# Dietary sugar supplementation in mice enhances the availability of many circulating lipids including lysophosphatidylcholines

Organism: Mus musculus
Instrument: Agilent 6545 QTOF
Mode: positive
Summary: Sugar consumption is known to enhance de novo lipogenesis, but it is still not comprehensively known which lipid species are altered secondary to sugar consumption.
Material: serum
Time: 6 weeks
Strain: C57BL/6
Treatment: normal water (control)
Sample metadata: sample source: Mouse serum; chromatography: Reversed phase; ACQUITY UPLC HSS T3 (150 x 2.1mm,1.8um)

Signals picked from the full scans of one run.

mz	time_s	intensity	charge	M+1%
1298.7	396	4.0e2	-	-
952.6	396	3.4e2	-	-
526.4	397	1.1e3	-	-
588.8	399	3.8e2	-	-
484.4	399	3.2e2	-	-
528.9	400	4.4e2	-	-
936.6	400	3.3e2	-	-
283.3	400	1.7e3	-	-
526.4	400	1.5e3	-	-
525.4	400	1.4e3	-	-
543.3	400	2.8e2	-	-
257.3	401	3.4e2	-	-
1342.7	401	3.1e2	-	-
660.5	401	2.7e2	-	-
482.4	401	1.5e3	1	32
1012.7	402	2.7e2	-	-
184.1	402	3.9e2	-	-
527.4	403	4.7e2	-	-
293.3	404	8.9e2	-	-
760.5	404	5.0e2	-	-
820.5	404	3.9e2	-	-
792.8	405	7.7e2	-	-
610.8	405	3.5e2	-	-
748.8	406	9.6e2	-	-
572.4	408	3.7e2	-	-
321.2	408	6.6e2	-	-
499.3	409	3.2e2	-	-
512.3	410	5.2e2	-	-
390.9	410	4.5e2	-	-
634.5	410	2.8e2	-	-
283.3	411	1.3e3	-	-
498.3	411	9.9e2	-	-
439.4	411	4.3e2	-	-
411.2	412	1.5e3	1	25
1166.7	412	4.1e2	-	-
412.9	414	4.6e2	-	-
438.4	415	1.1e3	-	-
315.2	415	3.9e2	-	-
792.8	415	6.6e2	-	-
864.5	416	3.7e2	-	-
264.9	417	3.7e2	-	-
307.3	417	4.3e2	-	-
528.4	418	3.4e2	-	-
195.1	418	3.1e2	-	-
284.3	418	2.9e2	-	-
1342.7	418	2.8e2	-	-
748.8	419	8.1e2	-	-
936.6	420	3.0e2	-	-
660.8	421	3.7e2	-	-
425.2	421	3.1e2	-	-
411.2	422	6.7e2	-	-
650.4	422	6.6e2	-	-
588.8	423	3.0e2	-	-
482.3	424	7.7e2	-	-
394.4	425	5.1e2	-	-
283.3	425	1.4e3	-	-
498.3	425	5.2e2	-	-
836.8	425	2.9e2	-	-
482.4	426	4.6e2	-	-
257.3	426	3.6e2	-	-
572.4	427	4.1e2	-	-
610.8	427	3.3e2	-	-
528.9	428	3.7e2	-	-
820.5	428	3.5e2	-	-
952.6	428	3.5e2	-	-
281.3	431	2.7e2	-	-
722.3	432	3.7e2	-	-
372.4	432	6.0e2	-	-
990.7	434	4.3e2	-	-
908.6	434	3.5e2	-	-
546.4	434	5.7e2	-	-
352.3	434	3.4e2	-	-
434.8	435	3.4e2	-	-
1342.7	435	3.2e2	-	-
484.4	435	3.0e2	-	-
374.4	435	3.0e2	-	-
527.4	435	2.9e2	-	-
588.8	436	3.1e2	-	-
792.8	436	7.9e2	-	-
672.4	436	2.7e2	-	-
836.8	437	3.1e2	-	-
632.8	437	2.9e2	-	-
440.4	438	2.8e2	-	-
171.1	439	3.8e2	-	-
1320.7	439	3.1e2	-	-
420.3	440	5.8e2	-	-
804.5	440	5.1e2	-	-
864.5	440	3.2e2	-	-
748.8	441	9.2e2	-	-
390.3	441	4.0e2	-	-
588.8	441	2.8e2	-	-
820.5	442	3.2e2	-	-
616.5	442	3.0e2	-	-
236.9	442	2.8e2	-	-
264.9	443	3.7e2	-	-
214.9	443	3.6e2	-	-
672.5	443	4.3e2	-	-
908.6	444	3.0e2	-	-
640.3	445	5.3e2	-	-
888.5	445	3.7e2	-	-
847.5	445	3.5e2	-	-
697.3	446	5.7e2	1	46
528.4	446	3.7e2	-	-
874.5	446	3.6e2	-	-
710.4	446	1.3e3	1	43
628.5	446	4.8e2	-	-
696.4	446	4.8e2	-	-
835.3	446	4.2e2	-	-
813.3	446	3.0e2	-	-
752.4	447	1.7e3	1	45
918.6	447	1.0e3	1	55
892.5	447	4.3e2	-	-
678.5	447	3.2e2	-	-
610.8	447	3.4e2	-	-
390.9	448	3.4e2	-	-
440.4	449	2.9e2	-	-
672.5	451	4.0e2	-	-
338.3	451	3.8e2	-	-
908.6	451	3.5e2	-	-
234.2	452	3.6e2	-	-
283.3	452	1.6e3	-	-
504.3	452	7.3e2	-	-
680.3	452	5.2e2	-	-
622.4	452	3.6e2	-	-
550.4	453	4.9e2	-	-
341.3	453	3.7e2	-	-
376.3	453	3.4e2	-	-
572.4	453	3.0e2	-	-
820.5	453	3.1e2	-	-
412.9	453	3.0e2	-	-
628.5	454	4.7e2	-	-
473.4	455	4.0e2	-	-
214.9	455	2.8e2	-	-
284.3	455	2.9e2	-	-
892.5	460	3.3e2	-	-
430.4	460	1.1e3	1	30
528.4	461	3.9e2	-	-
528.9	461	3.4e2	-	-
748.8	461	7.9e2	-	-
441.4	461	5.5e2	-	-
584.5	462	7.2e2	-	-
354.3	462	6.6e2	-	-
390.9	462	3.2e2	-	-
716.4	463	3.3e2	-	-
537.5	463	3.2e2	-	-
588.8	463	3.0e2	-	-
456.8	464	3.3e2	-	-
1012.7	465	3.9e2	-	-
264.9	465	4.2e2	-	-
610.8	466	3.4e2	-	-
434.8	466	3.4e2	-	-
792.8	468	7.7e2	-	-
770.5	468	3.6e2	-	-
473.4	468	3.4e2	-	-
820.5	469	2.9e2	-	-
908.6	469	2.8e2	-	-
1320.7	469	2.7e2	-	-
496.4	470	6.8e2	-	-
756.4	470	5.4e2	-	-
540.4	471	6.8e2	-	-
1166.7	471	3.6e2	-	-
616.5	472	3.7e2	-	-
214.9	474	3.6e2	-	-
285.2	474	4.9e2	-	-
484.4	474	4.0e2	-	-
820.5	474	2.7e2	-	-
528.9	475	3.4e2	-	-
660.8	475	3.4e2	-	-
892.5	476	3.1e2	-	-
497.4	476	2.7e2	-	-
748.8	476	8.2e2	-	-
716.4	476	3.3e2	-	-
452.4	479	6.0e2	-	-
584.5	480	3.5e2	-	-
412.9	480	4.5e2	-	-
820.5	481	3.4e2	-	-
434.8	481	3.6e2	-	-
848.5	482	3.7e2	-	-
660.8	482	3.6e2	-	-
340.3	483	3.6e2	-	-
355.3	483	5.3e2	-	-
864.5	483	2.9e2	-	-
228.2	484	3.7e2	-	-
354.3	485	1.7e3	-	-
336.3	485	1.2e3	-	-
455.5	485	6.9e2	-	-
572.4	485	3.7e2	-	-
265.3	485	3.5e2	-	-
376.3	486	1.4e3	1	22
616.5	486	3.3e2	-	-
716.4	487	3.8e2	-	-
337.3	487	3.2e2	-	-
540.4	488	4.8e2	-	-
528.9	489	3.7e2	-	-
672.4	490	3.2e2	-	-
1144.7	491	4.9e2	-	-
632.8	491	3.1e2	-	-
748.8	492	7.3e2	-	-
660.7	492	3.4e2	-	-
528.4	493	3.9e2	-	-
